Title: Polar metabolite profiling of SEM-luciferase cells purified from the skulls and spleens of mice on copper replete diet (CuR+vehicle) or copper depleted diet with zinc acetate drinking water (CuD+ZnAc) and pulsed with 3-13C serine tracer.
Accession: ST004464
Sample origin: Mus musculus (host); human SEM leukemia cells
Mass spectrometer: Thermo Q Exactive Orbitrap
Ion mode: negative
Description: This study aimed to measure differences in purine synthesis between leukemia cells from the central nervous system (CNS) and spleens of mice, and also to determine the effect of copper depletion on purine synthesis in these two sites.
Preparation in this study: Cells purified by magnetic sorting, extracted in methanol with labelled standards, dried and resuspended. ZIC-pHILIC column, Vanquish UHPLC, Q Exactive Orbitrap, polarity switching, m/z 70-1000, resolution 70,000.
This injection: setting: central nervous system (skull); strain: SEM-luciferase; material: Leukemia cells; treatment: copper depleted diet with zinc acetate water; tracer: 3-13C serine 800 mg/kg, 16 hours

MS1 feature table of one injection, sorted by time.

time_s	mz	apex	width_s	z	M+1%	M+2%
123	322.619	4.4e5	8	-	-	-
123	410.997	4.2e5	10	-	-	-
123	421.228	3.9e5	9	-	-	-
123	188.940	3.4e5	16	-	-	-
123	271.156	1.9e5	6	-	-	-
124	212.012	1.7e6	10	-	-	-
124	423.021	1.1e6	12	-	-	-
124	313.165	9.1e5	52	-	-	-
124	413.065	6.1e5	13	-	-	-
124	389.129	5.4e5	15	-	-	-
124	615.027	4.6e5	29	-	-	-
124	556.328	4.2e5	16	-	-	-
124	584.359	4.0e5	12	-	-	-
124	264.159	3.9e5	15	-	-	-
124	212.166	3.8e5	15	-	-	-
124	191.020	3.8e5	16	-	-	-
125	219.176	4.3e5	18	-	-	-
125	356.960	3.6e5	10	-	-	-
125	258.172	3.6e5	13	-	-	-
125	201.150	3.1e5	9	-	-	-
125	132.868	2.9e5	15	-	-	-
126	393.982	9.8e5	9	-	-	-
126	83.025	9.3e5	138	-	-	-
126	185.119	7.9e5	18	-	-	-
126	170.986	4.8e5	7	-	-	-
126	141.092	3.5e5	15	-	-	-
126	291.161	3.4e5	10	-	-	-
126	348.002	3.1e5	7	-	-	-
126	362.959	2.4e5	6	-	-	-
127	226.182	2.2e6	21	-	-	-
127	258.008	1.7e6	7	-	-	-
127	172.958	1.2e6	6	-	-	-
127	346.051	1.2e6	12	-	-	-
127	134.036	1.1e6	10	-	-	-
127	123.015	9.1e5	23	-	-	-
127	422.959	7.5e5	5	-	-	-
127	120.057	6.6e5	9	-	-	-
127	201.114	6.2e5	22	-	-	-
127	173.083	6.0e5	18	-	-	-
127	318.986	5.8e5	9	-	-	-
127	229.987	5.7e5	10	-	-	-
127	302.061	5.7e5	12	-	-	-
127	211.134	5.5e5	21	-	-	-
127	150.020	5.5e5	12	-	-	-
127	177.092	5.5e5	21	-	-	-
127	124.052	5.3e5	20	-	-	-
127	167.039	5.1e5	12	-	-	-
127	111.020	4.7e5	39	-	-	-
127	254.698	4.6e5	12	-	-	-
127	201.078	4.0e5	8	-	-	-
127	91.030	4.0e5	54	-	-	-
127	256.156	3.8e5	13	-	-	-
127	135.971	3.7e5	26	-	-	-
127	213.114	3.5e5	20	-	-	-
127	184.017	3.5e5	9	-	-	-
127	185.987	3.2e5	5	-	-	-
127	313.175	3.0e5	16	-	-	-
127	255.124	3.0e5	16	-	-	-
127	289.030	2.8e5	15	-	-	-
127	167.108	2.7e5	12	-	-	-
127	96.960	2.3e5	14	-	-	-
127	271.119	2.2e5	6	-	-	-
127	449.049	2.1e5	8	-	-	-
129	295.899	1.6e6	7	-	-	-
129	165.041	1.5e6	12	-	-	-
129	197.997	1.3e6	9	-	-	-
129	163.077	9.2e5	13	-	-	-
129	646.247	5.6e5	14	-	-	-
129	352.323	4.2e5	26	-	-	-
129	227.129	3.8e5	18	-	-	-
129	217.043	3.6e5	6	-	-	-
129	257.140	3.3e5	8	-	-	-
129	98.967	2.7e5	13	-	-	-
129	154.006	1.9e5	6	-	-	-
130	171.103	2.5e6	12	-	-	-
130	131.036	9.6e5	14	-	-	-
130	211.098	6.1e5	18	-	-	-
130	187.134	5.6e5	18	-	-	-
130	312.056	5.5e5	7	-	-	-
130	209.009	5.3e5	9	-	-	-
130	297.896	4.8e5	7	-	-	-
130	443.039	4.7e5	8	-	-	-
130	302.991	4.3e5	8	-	-	-
130	561.971	4.3e5	9	-	-	-
130	145.087	4.1e5	25	-	-	-
130	325.167	2.5e5	12	-	-	-
131	214.145	1.9e6	7	-	-	-
131	422.116	1.6e6	6	2	46	-
131	321.002	6.4e5	15	-	-	-
131	241.145	5.6e5	25	-	-	-
131	237.077	5.1e5	57	-	-	-
131	237.125	4.7e5	89	-	-	-
131	199.098	4.2e5	35	-	-	-
131	215.129	3.5e5	12	-	-	-
131	243.124	3.0e5	18	-	-	-
131	154.088	3.0e5	8	-	-	-
131	204.914	2.9e5	20	-	-	-
131	421.018	2.8e5	7	-	-	-
131	225.114	2.8e5	8	-	-	-
131	241.109	2.5e5	9	-	-	-
131	139.938	2.1e5	9	-	-	-
132	173.119	1.1e6	16	-	-	-
132	207.013	1.1e6	13	-	-	-
132	183.103	9.4e5	9	-	-	-
132	153.023	9.4e5	3	-	-	-
132	243.161	8.5e5	7	-	-	-
132	157.087	8.4e5	27	-	-	-
132	187.098	6.9e5	16	-	-	-
132	241.085	6.5e5	8	-	-	-
132	169.087	3.9e5	35	-	-	-
132	182.038	3.9e5	15	-	-	-
132	752.562	3.8e5	21	-	-	-
132	214.182	3.0e5	14	-	-	-
132	185.028	3.0e5	8	-	-	-
132	471.993	2.6e5	7	-	-	-
132	787.537	2.5e5	12	-	-	-
133	135.986	1.2e6	10	-	-	-
133	515.982	6.4e5	10	1	36	-
133	728.564	2.1e5	8	-	-	-
134	279.993	1.5e6	10	-	-	-
134	237.052	6.5e5	13	-	-	-
135	277.029	3.0e6	12	-	-	-
135	236.003	2.9e6	13	1	16	-
135	197.013	2.5e6	10	-	-	-
135	153.023	1.0e6	8	-	-	-
135	149.036	7.7e5	9	-	-	-
135	176.036	5.7e5	10	-	-	-
135	423.967	5.4e5	13	-	-	-
135	179.072	4.4e5	20	-	-	-
135	112.988	4.4e5	10	-	-	-
137	121.041	1.1e6	24	-	-	-
137	165.067	9.4e5	18	-	-	-
137	125.988	6.5e5	9	-	-	-
137	107.062	3.9e5	9	-	-	-
137	492.878	2.1e5	5	-	-	-
138	128.993	9.2e5	10	-	-	-
138	129.056	8.9e5	41	-	-	-
138	199.010	6.6e5	12	-	-	-
138	745.561	4.2e5	24	-	-	-
138	105.976	3.0e5	6	-	-	-
138	200.130	3.0e5	9	-	-	-
138	279.234	2.2e5	7	-	-	-
139	704.000	7.5e5	14	-	-	-
139	623.982	5.3e5	12	-	-	-
139	197.082	4.4e5	29	-	-	-
139	336.997	3.2e5	13	-	-	-
139	94.993	2.6e5	17	-	-	-
139	170.119	2.5e5	15	-	-	-
139	200.998	2.4e5	14	-	-	-
139	78.011	2.3e5	7	-	-	-
139	192.998	2.3e5	8	-	-	-
140	461.042	3.8e5	18	-	-	-
140	740.527	3.3e5	10	-	-	-
140	861.556	3.3e5	9	-	-	-
140	389.988	2.9e5	13	-	-	-
140	748.533	2.6e5	16	-	-	-
141	112.986	1.3e6	9	-	-	-
141	383.978	4.0e5	14	-	-	-
141	123.902	3.7e5	37	-	-	-
141	135.045	3.2e5	28	-	-	-
141	370.974	3.1e5	18	-	-	-
141	139.976	2.7e5	7	-	-	-
141	125.978	2.7e5	5	-	-	-
141	194.987	2.6e5	6	-	-	-
141	199.077	2.6e5	7	-	-	-
141	452.969	2.4e5	16	-	-	-
142	178.984	1.4e6	20	-	-	-
142	178.981	4.2e5	29	-	-	-
142	185.987	3.7e5	17	-	-	-
142	778.580	3.6e5	22	-	-	-
142	385.034	2.2e5	7	-	-	-
144	182.987	1.6e6	13	-	-	-
144	132.057	1.4e6	10	-	-	-
144	107.036	1.1e6	13	-	-	-
144	163.063	9.4e5	6	-	-	-
144	171.067	7.8e5	13	-	-	-
144	137.025	7.8e5	15	-	-	-
144	145.052	5.8e5	10	-	-	-
144	364.062	5.2e5	15	-	-	-
144	668.970	4.1e5	9	-	-	-
144	165.056	3.2e5	12	-	-	-
144	170.991	3.1e5	15	-	-	-
144	863.570	2.7e5	12	-	-	-
144	151.052	2.5e5	16	-	-	-
144	99.020	2.4e5	10	-	-	-
145	151.040	5.9e5	12	-	-	-
145	177.031	5.6e5	17	-	-	-
145	348.978	4.2e5	20	-	-	-
145	84.009	2.3e5	17	-	-	-
145	522.953	2.1e5	7	-	-	-
146	101.061	1.5e6	17	-	-	-
146	605.972	3.6e5	12	-	-	-
146	71.889	3.4e5	31	-	-	-
146	229.017	3.0e5	8	-	-	-
146	313.175	2.8e5	9	-	-	-
146	179.017	2.8e5	17	-	-	-
146	295.138	2.6e5	9	-	-	-
146	94.753	2.1e5	8	-	-	-
147	549.961	1.1e6	13	-	-	-
147	71.890	7.7e5	16	-	-	-
